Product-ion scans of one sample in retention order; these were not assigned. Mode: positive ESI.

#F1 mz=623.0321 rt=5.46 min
{"peaks": [[287.9473, 37], [289.9410, 57], [290.9284, 40], [331.9518, 87], [351.9579, 76], [393.9683, 209], [413.9755, 128], [415.9708, 125], [455.9866, 182], [457.9828, 56], [475.9906, 212], [477.9883, 324], [478.9895, 39], [540.0049, 999], [541.0090, 101], [558.0156, 285], [559.0169, 35], [623.0310, 881]]}

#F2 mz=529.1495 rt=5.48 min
{"peaks": [[120.0822, 210], [159.0910, 289], [258.1549, 198], [289.1296, 172], [413.0995, 391], [414.1049, 221], [433.1001, 218], [434.1106, 177], [441.0992, 229], [449.0987, 208], [451.1085, 256], [457.1280, 868], [458.1278, 394], [467.1143, 238], [485.1239, 999], [486.1172, 260], [511.1470, 317], [529.1520, 929]]}

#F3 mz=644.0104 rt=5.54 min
{"peaks": [[128.0422, 60], [145.1030, 55], [205.0809, 60], [260.1200, 65], [261.1454, 65], [269.1920, 54], [318.2946, 109], [331.1873, 999], [332.1518, 57], [332.1862, 252], [333.2039, 478], [334.2018, 68], [335.2176, 171], [336.2189, 56], [423.2828, 55], [464.2714, 54], [641.3638, 53], [644.0075, 142]]}

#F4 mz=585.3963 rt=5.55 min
{"peaks": [[95.0883, 17], [135.1189, 22], [144.1066, 20], [193.1323, 15], [204.1163, 15], [209.1097, 19], [213.1484, 19], [242.1139, 29], [272.0828, 16], [319.1551, 15], [351.2131, 20], [365.1512, 17], [369.2224, 375], [370.2271, 78], [481.3718, 16], [558.0132, 35], [583.3168, 17], [585.3979, 999]]}

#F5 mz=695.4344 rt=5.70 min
{"peaks": [[151.0358, 92], [166.0977, 121], [194.0848, 95], [195.0983, 999], [196.1031, 130], [207.0991, 601], [221.1175, 216], [222.1206, 81], [223.0954, 286], [237.1049, 144], [251.1283, 157], [255.1206, 179], [259.0894, 100], [285.0986, 164], [334.2147, 113], [351.2134, 712], [352.2190, 122], [367.2126, 251]]}

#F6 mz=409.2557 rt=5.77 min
{"peaks": [[153.0511, 93], [156.0395, 147], [169.0470, 999], [183.0602, 164], [184.0721, 78], [211.0937, 89], [211.1446, 69], [212.0961, 61], [225.1136, 270], [226.1148, 138], [239.1269, 136], [265.1426, 81], [280.1636, 603], [281.1345, 561], [281.1646, 269], [321.1659, 786], [322.1664, 112], [409.2539, 81]]}

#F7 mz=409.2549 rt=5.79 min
{"peaks": [[169.0494, 302], [170.0581, 41], [183.0629, 117], [196.1234, 39], [211.0918, 103], [225.1113, 122], [270.1438, 38], [275.1166, 50], [279.1587, 45], [280.1609, 78], [281.1355, 999], [282.1375, 140], [293.1732, 48], [321.1651, 715], [322.1689, 175], [368.2803, 50], [391.2932, 39], [409.2580, 39]]}

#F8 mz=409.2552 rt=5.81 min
{"peaks": [[156.0463, 37], [169.0506, 79], [187.1492, 61], [280.1615, 35], [281.1361, 168], [282.1456, 34], [293.1696, 48], [317.2157, 35], [321.1671, 999], [322.1178, 32], [322.1679, 205], [409.2544, 100]]}

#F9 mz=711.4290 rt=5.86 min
{"peaks": [[107.0110, 159], [149.0577, 49], [166.0964, 130], [179.1038, 80], [191.1026, 147], [194.1238, 75], [195.0993, 265], [207.0973, 100], [221.1149, 554], [222.1200, 117], [233.1142, 287], [249.1089, 62], [250.1157, 57], [251.1267, 602], [252.1263, 65], [279.1184, 274], [367.2083, 999], [368.2116, 200]]}

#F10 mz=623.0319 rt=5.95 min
{"peaks": [[287.9470, 46], [289.9429, 52], [331.9520, 101], [351.9587, 78], [391.9731, 46], [393.9704, 217], [395.9664, 49], [413.9773, 149], [415.9714, 142], [455.9879, 202], [457.9837, 68], [475.9951, 228], [477.9887, 385], [478.9858, 55], [540.0051, 999], [541.0093, 132], [558.0180, 345], [623.0326, 986]]}

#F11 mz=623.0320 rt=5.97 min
{"peaks": [[287.9473, 67], [289.9418, 71], [290.9267, 53], [329.9586, 60], [331.9537, 115], [351.9601, 98], [353.9556, 58], [393.9706, 245], [413.9772, 155], [415.9720, 147], [455.9874, 203], [457.9835, 76], [475.9937, 241], [477.9888, 422], [540.0058, 999], [541.0091, 115], [558.0165, 366], [623.0316, 829]]}

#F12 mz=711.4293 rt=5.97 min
{"peaks": [[179.1047, 41], [184.0778, 32], [195.0987, 999], [196.1019, 103], [207.0998, 39], [367.2106, 156], [368.2118, 31]]}

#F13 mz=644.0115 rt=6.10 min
{"peaks": [[135.0794, 118], [206.1278, 999], [223.1279, 31], [247.1282, 96], [333.2027, 196], [334.2055, 42], [335.2188, 364]]}

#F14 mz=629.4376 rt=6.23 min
{"peaks": [[207.0998, 127], [247.1314, 158], [317.2090, 999], [318.2113, 178], [335.2179, 87], [336.2218, 34], [337.1541, 35], [351.1817, 57], [369.1964, 37]]}

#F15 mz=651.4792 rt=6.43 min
{"peaks": [[166.0965, 78], [177.1246, 560], [178.1279, 64], [195.0987, 60], [195.1353, 99], [207.0986, 45], [221.1146, 35], [319.2217, 87], [320.2281, 30], [337.2327, 999], [338.2357, 182]]}

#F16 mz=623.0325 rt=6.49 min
{"peaks": [[289.9431, 65], [290.9262, 55], [331.9525, 114], [333.9496, 40], [351.9593, 92], [353.9560, 57], [393.9692, 191], [413.9765, 143], [415.9706, 131], [455.9860, 190], [457.9832, 64], [475.9934, 208], [477.9893, 391], [478.9915, 48], [540.0057, 999], [541.0074, 111], [558.0152, 329], [623.0320, 977]]}

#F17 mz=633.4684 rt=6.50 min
{"peaks": [[207.0991, 185], [319.2239, 999], [320.2279, 232], [337.2325, 54]]}

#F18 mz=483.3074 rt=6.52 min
{"peaks": [[149.0589, 174], [205.0841, 220], [286.1568, 234], [297.2179, 333], [313.1738, 628], [341.1709, 999], [342.1763, 159], [381.1986, 213], [381.2711, 137], [383.2590, 188], [395.2562, 233], [409.2731, 410], [423.2767, 356], [424.2530, 214], [451.2801, 875], [452.2806, 310], [465.2949, 268], [483.3059, 396]]}

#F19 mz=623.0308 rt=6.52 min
{"peaks": [[287.9467, 40], [289.9456, 45], [290.9269, 56], [291.9368, 40], [331.9535, 134], [351.9598, 69], [353.9569, 48], [393.9695, 209], [413.9775, 159], [415.9720, 135], [455.9868, 204], [457.9810, 57], [475.9930, 227], [477.9884, 366], [540.0060, 999], [541.0073, 95], [558.0157, 352], [623.0315, 957]]}

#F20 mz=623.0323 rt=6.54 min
{"peaks": [[289.9406, 81], [331.9538, 92], [351.9576, 84], [353.9544, 48], [393.9689, 218], [395.9645, 45], [413.9756, 139], [415.9703, 148], [455.9860, 189], [457.9834, 65], [475.9915, 190], [477.9891, 385], [478.9856, 49], [540.0048, 999], [541.0063, 124], [558.0166, 365], [559.0217, 44], [623.0316, 983]]}

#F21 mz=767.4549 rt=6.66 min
{"peaks": [[221.1146, 372], [263.1239, 650], [333.2030, 550], [335.1458, 502], [349.1700, 338], [389.2260, 410], [407.2390, 310], [445.2517, 543], [447.2348, 654], [461.2503, 704], [467.3111, 531], [519.2575, 637], [573.3359, 665], [574.3399, 323], [587.3571, 335], [607.3439, 999], [608.3502, 349], [767.4545, 952]]}

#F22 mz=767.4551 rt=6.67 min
{"peaks": [[207.1024, 306], [263.1246, 375], [277.1451, 292], [333.2036, 314], [335.1463, 263], [445.2533, 538], [447.2359, 999], [448.2378, 335], [461.2501, 728], [462.2518, 229], [519.2620, 263], [573.3412, 521], [574.3425, 238], [587.3557, 302], [607.3426, 516], [608.3477, 265], [621.3572, 263], [767.4545, 527]]}

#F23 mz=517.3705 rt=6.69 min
{"peaks": [[119.0912, 73], [145.1009, 87], [149.1365, 131], [163.1570, 68], [184.0730, 110], [196.0975, 68], [205.1009, 62], [207.1005, 95], [220.0696, 75], [235.1520, 75], [273.1836, 62], [285.2164, 61], [294.1643, 70], [303.1442, 63], [316.1650, 75], [443.1966, 62], [515.3496, 72], [517.3697, 999]]}

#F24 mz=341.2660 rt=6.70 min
{"peaks": [[95.0858, 78], [123.0768, 63], [163.1122, 73], [168.1413, 56], [169.1216, 55], [187.0222, 54], [188.1048, 77], [231.0937, 58], [247.0796, 65], [267.0851, 54], [282.3076, 67], [283.3155, 94], [295.3028, 79], [323.1174, 55], [326.3087, 52], [329.0988, 53], [331.0525, 53], [341.2653, 999]]}

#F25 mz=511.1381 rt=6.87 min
{"peaks": [[109.0955, 34], [199.1497, 35], [422.0813, 71], [423.0854, 902], [424.0898, 309], [425.0938, 85], [449.0928, 35], [465.0977, 141], [466.0926, 36], [467.1118, 999], [467.3181, 67], [468.1162, 307], [469.1160, 81], [508.5787, 579], [509.1169, 41], [509.2772, 82], [509.5828, 292], [511.1347, 159]]}

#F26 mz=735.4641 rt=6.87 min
{"peaks": [[236.1494, 202], [267.1180, 249], [279.1511, 123], [284.3281, 128], [309.1320, 193], [335.2172, 244], [391.2444, 311], [407.2399, 126], [463.2751, 149], [474.3706, 297], [498.3873, 155], [573.3577, 149], [575.3581, 999], [576.3514, 376], [587.3314, 130], [589.3684, 308], [701.4578, 320], [735.4716, 398]]}

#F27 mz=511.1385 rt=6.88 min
{"peaks": [[284.3319, 39], [423.0859, 979], [424.0894, 349], [425.0974, 86], [465.0918, 34], [467.1120, 999], [468.1135, 274], [469.1187, 94], [508.5822, 205], [509.2787, 31], [509.5808, 113], [511.1403, 168]]}

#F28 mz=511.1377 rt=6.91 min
{"peaks": [[284.3308, 45], [396.0625, 30], [423.0863, 999], [424.0889, 295], [425.0926, 64], [426.1028, 34], [465.1078, 52], [467.1102, 860], [468.1184, 235], [469.1161, 64], [508.5789, 634], [509.5840, 272], [511.1424, 114]]}

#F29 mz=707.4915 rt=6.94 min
{"peaks": [[121.1029, 32], [135.0862, 25], [173.1154, 29], [184.0742, 87], [195.0992, 32], [220.1460, 41], [229.1531, 25], [235.1277, 525], [236.1351, 39], [261.1456, 56], [347.2502, 28], [363.2272, 33], [363.2828, 30], [364.2917, 33], [365.2634, 162], [366.2718, 51], [383.2502, 31], [707.4916, 999]]}

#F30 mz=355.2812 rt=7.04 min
{"peaks": [[100.1154, 52], [296.3294, 644], [297.3330, 137], [338.3773, 975], [339.3798, 202], [355.2819, 999]]}

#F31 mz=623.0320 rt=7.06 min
{"peaks": [[287.9460, 56], [289.9446, 66], [291.9384, 55], [331.9528, 119], [351.9609, 95], [353.9557, 52], [393.9711, 247], [413.9776, 164], [415.9730, 137], [455.9884, 204], [457.9837, 69], [475.9938, 225], [477.9893, 393], [540.0065, 999], [541.0092, 125], [558.0162, 320], [559.0207, 50], [623.0331, 956]]}

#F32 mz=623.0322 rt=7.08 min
{"peaks": [[287.9480, 58], [289.9435, 60], [331.9534, 130], [351.9606, 79], [353.9553, 51], [373.9655, 45], [393.9703, 216], [413.9775, 153], [415.9731, 149], [455.9865, 173], [457.9819, 55], [475.9932, 194], [477.9886, 401], [478.9889, 55], [540.0059, 999], [541.0089, 108], [558.0162, 330], [623.0323, 888]]}

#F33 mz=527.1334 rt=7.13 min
{"peaks": [[396.0958, 43], [411.0863, 119], [412.0866, 56], [423.0940, 37], [439.0805, 224], [440.0920, 135], [441.0864, 31], [450.0753, 30], [455.1116, 43], [457.1241, 37], [483.1070, 999], [484.1115, 281], [485.1193, 100], [527.1345, 246]]}

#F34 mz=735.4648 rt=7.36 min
{"peaks": [[211.0588, 298], [263.1251, 481], [317.2063, 406], [335.2202, 605], [391.2467, 336], [405.2582, 306], [407.2377, 691], [423.2348, 754], [435.2317, 379], [447.2342, 299], [463.2654, 369], [474.3782, 361], [487.2667, 814], [501.2841, 298], [557.3448, 503], [575.3551, 999], [589.3718, 295], [647.3789, 569]]}

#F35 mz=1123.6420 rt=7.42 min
{"peaks": [[118.0860, 347], [247.1264, 222], [489.2495, 264], [517.3104, 214], [519.2804, 267], [573.3532, 198], [613.3354, 297], [615.3498, 273], [625.3794, 192], [687.3757, 260], [759.4352, 226], [773.4580, 276], [921.5677, 218], [933.5781, 268], [963.5458, 189], [993.5842, 240], [1121.6331, 255], [1123.6401, 999]]}

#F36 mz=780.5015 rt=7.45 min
{"peaks": [[95.0870, 86], [109.1046, 97], [121.1036, 122], [137.0992, 71], [153.1292, 97], [184.0730, 999], [239.2391, 145], [241.1464, 78], [255.1571, 87], [282.2785, 71], [313.2730, 420], [314.2746, 169], [467.3741, 149], [479.3727, 427], [480.3763, 152], [493.3845, 194], [571.4750, 287], [572.4768, 107]]}

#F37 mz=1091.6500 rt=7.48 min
{"peaks": [[475.2547, 152], [531.3221, 172], [571.3235, 174], [587.3383, 188], [589.3391, 287], [613.3362, 195], [627.3441, 240], [713.4037, 157], [715.4316, 152], [773.4538, 210], [899.5447, 183], [931.5317, 157], [933.5508, 479], [934.5577, 218], [1046.6127, 154], [1057.6383, 296], [1089.6355, 198], [1091.6492, 999]]}

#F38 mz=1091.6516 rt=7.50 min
{"peaks": [[333.2035, 337], [519.2939, 208], [603.3557, 297], [641.3576, 246], [667.3812, 227], [671.3783, 202], [727.4334, 240], [749.4542, 229], [755.4459, 261], [773.4412, 231], [899.5400, 254], [931.5419, 225], [933.5593, 622], [934.5626, 264], [1057.6418, 242], [1059.6632, 326], [1089.6285, 373], [1091.6517, 999]]}

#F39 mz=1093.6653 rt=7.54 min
{"peaks": [[333.2020, 180], [543.3242, 134], [573.3337, 145], [601.3326, 168], [603.3433, 132], [627.3536, 127], [645.3695, 135], [769.4474, 128], [771.4727, 132], [901.5474, 132], [921.5543, 142], [931.5499, 159], [933.5598, 248], [1005.5660, 156], [1057.6582, 154], [1059.6549, 154], [1091.6456, 515], [1093.6677, 999]]}

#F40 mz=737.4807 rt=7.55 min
{"peaks": [[139.0385, 361], [207.0993, 356], [211.0584, 274], [223.1308, 372], [236.1490, 342], [263.1236, 240], [323.1428, 297], [335.1469, 334], [423.2318, 411], [435.2359, 274], [447.2335, 245], [461.2456, 265], [474.3773, 999], [498.3755, 317], [517.3477, 373], [573.3405, 296], [577.3653, 272], [737.4780, 612]]}

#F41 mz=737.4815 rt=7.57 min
{"peaks": [[207.1000, 556], [211.0598, 583], [223.1306, 736], [236.1471, 572], [263.1242, 550], [333.2033, 358], [335.1450, 504], [349.1607, 445], [405.2238, 363], [407.2385, 613], [423.2377, 770], [435.2357, 388], [447.2339, 381], [461.2545, 474], [474.3789, 935], [498.3799, 453], [577.3712, 843], [737.4774, 999]]}

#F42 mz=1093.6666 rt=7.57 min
{"peaks": [[333.2047, 106], [603.3401, 113], [629.3571, 135], [641.3652, 111], [659.3732, 100], [715.4312, 102], [731.4227, 95], [755.4578, 98], [771.4526, 107], [901.5736, 112], [921.5377, 150], [933.5455, 267], [934.5594, 118], [973.5868, 100], [1005.5878, 115], [1059.6616, 139], [1091.6565, 407], [1093.6704, 999]]}

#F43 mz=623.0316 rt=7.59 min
{"peaks": [[289.9435, 59], [331.9535, 115], [351.9594, 72], [353.9553, 41], [393.9709, 218], [395.9684, 42], [413.9774, 118], [415.9732, 159], [455.9876, 176], [457.9825, 57], [475.9961, 178], [477.9889, 352], [478.9869, 45], [540.0065, 950], [541.0122, 107], [558.0167, 298], [559.0217, 42], [623.0323, 999]]}

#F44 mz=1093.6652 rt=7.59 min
{"peaks": [[333.2014, 98], [405.2281, 70], [503.2654, 70], [587.3548, 82], [601.3396, 82], [627.3532, 75], [715.4340, 66], [741.4519, 73], [755.4489, 71], [761.4442, 66], [773.4455, 76], [900.5566, 77], [933.5583, 148], [1005.5762, 68], [1059.6583, 126], [1060.6665, 127], [1091.6531, 262], [1093.6680, 999]]}

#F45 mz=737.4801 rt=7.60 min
{"peaks": [[207.1003, 284], [263.1242, 235], [335.1442, 174], [377.1943, 137], [435.2375, 191], [445.2549, 236], [447.2343, 999], [448.2370, 310], [461.2477, 460], [474.3764, 236], [519.2575, 177], [573.3435, 316], [574.3447, 154], [577.3707, 378], [578.3736, 157], [607.3444, 355], [608.3480, 203], [737.4780, 380]]}

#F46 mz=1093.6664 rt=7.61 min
{"peaks": [[333.2012, 102], [477.2391, 75], [559.3257, 60], [587.3473, 75], [603.3514, 74], [615.3525, 70], [627.3555, 70], [715.4407, 69], [741.4522, 71], [931.5727, 59], [933.5544, 138], [934.5586, 103], [1005.5715, 134], [1006.5737, 68], [1059.6600, 165], [1060.6700, 77], [1091.6571, 132], [1093.6643, 999]]}

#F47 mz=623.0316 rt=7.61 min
{"peaks": [[289.9441, 66], [290.9264, 48], [291.9367, 51], [331.9535, 89], [351.9583, 77], [353.9553, 43], [393.9695, 241], [395.9652, 43], [413.9771, 135], [415.9718, 129], [455.9897, 186], [457.9828, 56], [475.9932, 198], [477.9882, 351], [540.0060, 998], [541.0085, 124], [558.0178, 328], [623.0330, 999]]}

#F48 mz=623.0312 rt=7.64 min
{"peaks": [[289.9425, 52], [331.9557, 102], [351.9584, 82], [353.9549, 59], [373.9624, 45], [393.9697, 253], [413.9763, 159], [415.9703, 142], [455.9877, 223], [457.9815, 56], [475.9933, 256], [477.9888, 379], [478.9892, 53], [540.0046, 951], [541.0057, 115], [558.0141, 367], [559.0183, 58], [623.0317, 999]]}

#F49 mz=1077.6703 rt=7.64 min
{"peaks": [[333.2012, 84], [377.1706, 75], [431.2478, 75], [529.3108, 98], [601.3309, 95], [611.3531, 75], [717.4507, 72], [729.4479, 84], [741.4532, 88], [771.4751, 92], [917.5521, 199], [918.5612, 86], [931.5745, 96], [989.5829, 90], [1043.6675, 76], [1074.6580, 70], [1075.6550, 180], [1077.6758, 999]]}

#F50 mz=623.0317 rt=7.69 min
{"peaks": [[289.9432, 51], [331.9539, 100], [351.9602, 77], [353.9568, 40], [393.9700, 205], [395.9669, 49], [413.9777, 133], [415.9727, 126], [455.9879, 180], [457.9824, 65], [475.9932, 207], [477.9889, 385], [478.9888, 40], [540.0060, 988], [541.0094, 113], [558.0168, 329], [559.0185, 43], [623.0317, 999]]}

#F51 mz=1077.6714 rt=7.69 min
{"peaks": [[333.2027, 49], [589.3302, 66], [627.3508, 57], [753.4548, 55], [757.4541, 50], [771.4722, 50], [883.5538, 48], [915.5696, 74], [917.5603, 182], [918.5608, 87], [931.5755, 59], [932.5795, 49], [933.5638, 64], [989.5784, 111], [990.5751, 50], [1043.6654, 63], [1075.6556, 211], [1077.6700, 999]]}

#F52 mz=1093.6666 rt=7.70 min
{"peaks": [[333.2015, 63], [589.3384, 68], [615.3473, 64], [627.3524, 65], [761.4427, 66], [771.4653, 60], [773.4417, 93], [787.4624, 85], [899.5508, 67], [921.5577, 77], [931.5645, 74], [933.5544, 312], [934.5580, 169], [947.5730, 98], [1005.5798, 104], [1059.6614, 74], [1091.6499, 191], [1093.6653, 999]]}

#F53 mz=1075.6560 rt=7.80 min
{"peaks": [[431.2364, 105], [585.3431, 148], [615.3446, 114], [645.3741, 114], [741.4483, 124], [753.4492, 119], [755.4350, 146], [769.4510, 131], [915.5401, 289], [916.5429, 136], [917.5638, 169], [918.5589, 107], [929.5566, 107], [987.5612, 109], [989.5779, 106], [1041.6438, 117], [1073.6433, 149], [1075.6573, 999]]}

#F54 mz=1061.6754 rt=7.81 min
{"peaks": [[335.2193, 121], [557.3439, 96], [683.4486, 78], [715.4484, 107], [717.4568, 103], [741.4639, 91], [742.4717, 81], [755.4752, 99], [867.5558, 100], [883.5563, 90], [899.5574, 111], [901.5619, 197], [971.5710, 97], [973.5900, 132], [1027.6710, 172], [1028.6776, 96], [1059.6649, 358], [1061.6768, 999]]}

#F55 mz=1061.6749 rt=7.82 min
{"peaks": [[335.2219, 93], [603.3515, 81], [629.3703, 91], [703.4323, 74], [717.4564, 118], [741.4460, 123], [811.4844, 78], [867.5598, 94], [899.5543, 110], [900.5614, 75], [901.5691, 156], [971.5748, 118], [973.5834, 133], [974.5888, 109], [1027.6677, 157], [1028.6799, 79], [1059.6603, 400], [1061.6777, 999]]}

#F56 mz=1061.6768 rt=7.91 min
{"peaks": [[333.2011, 69], [741.4560, 131], [743.4756, 70], [755.4677, 154], [756.4781, 77], [771.4666, 87], [867.5579, 90], [883.5644, 75], [899.5827, 77], [900.5814, 65], [901.5652, 292], [902.5630, 160], [915.5795, 110], [973.5834, 94], [975.5981, 64], [1027.6583, 82], [1059.6531, 110], [1061.6747, 999]]}

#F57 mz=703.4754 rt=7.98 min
{"peaks": [[209.1129, 175], [223.1299, 250], [247.1322, 353], [303.1581, 379], [317.2043, 235], [335.2185, 433], [351.1798, 185], [375.1765, 210], [391.2448, 293], [463.2683, 434], [475.2661, 279], [486.2936, 210], [527.2964, 970], [528.3012, 292], [597.3755, 517], [598.3802, 194], [615.3836, 999], [616.3898, 365]]}

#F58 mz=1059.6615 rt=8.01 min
{"peaks": [[573.3389, 248], [589.3375, 279], [603.3585, 235], [629.3665, 217], [643.3864, 244], [699.4412, 214], [715.4224, 297], [729.4346, 303], [741.4483, 410], [755.4703, 228], [767.4595, 212], [813.4925, 258], [901.5667, 514], [902.5706, 240], [971.5643, 209], [973.6005, 411], [1025.6503, 231], [1059.6595, 999]]}

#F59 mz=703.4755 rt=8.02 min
{"peaks": [[207.0982, 301], [211.0582, 145], [263.1241, 187], [303.1547, 146], [335.1467, 135], [335.2209, 217], [391.2437, 184], [445.2594, 189], [446.2666, 155], [463.2632, 345], [475.2682, 149], [487.2668, 999], [488.2692, 333], [557.3444, 148], [575.3560, 455], [597.3739, 150], [615.3878, 346], [616.3847, 129]]}

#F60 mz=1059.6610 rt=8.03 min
{"peaks": [[333.1994, 207], [347.1819, 170], [431.2384, 225], [477.2465, 182], [517.3062, 172], [601.3589, 169], [603.3575, 182], [657.3822, 171], [729.4623, 173], [743.4757, 192], [771.4420, 189], [901.5590, 346], [903.5828, 215], [971.5698, 198], [973.5920, 404], [974.5860, 190], [1026.6519, 181], [1059.6566, 999]]}

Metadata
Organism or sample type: Trachymyrmex septentrionalis fungus garden with fungus
Mass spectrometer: maXis
Strain: JKS1884
Method: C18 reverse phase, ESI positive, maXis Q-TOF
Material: fungus garden
Extract: dichloromethane-methanol 2:1
Study: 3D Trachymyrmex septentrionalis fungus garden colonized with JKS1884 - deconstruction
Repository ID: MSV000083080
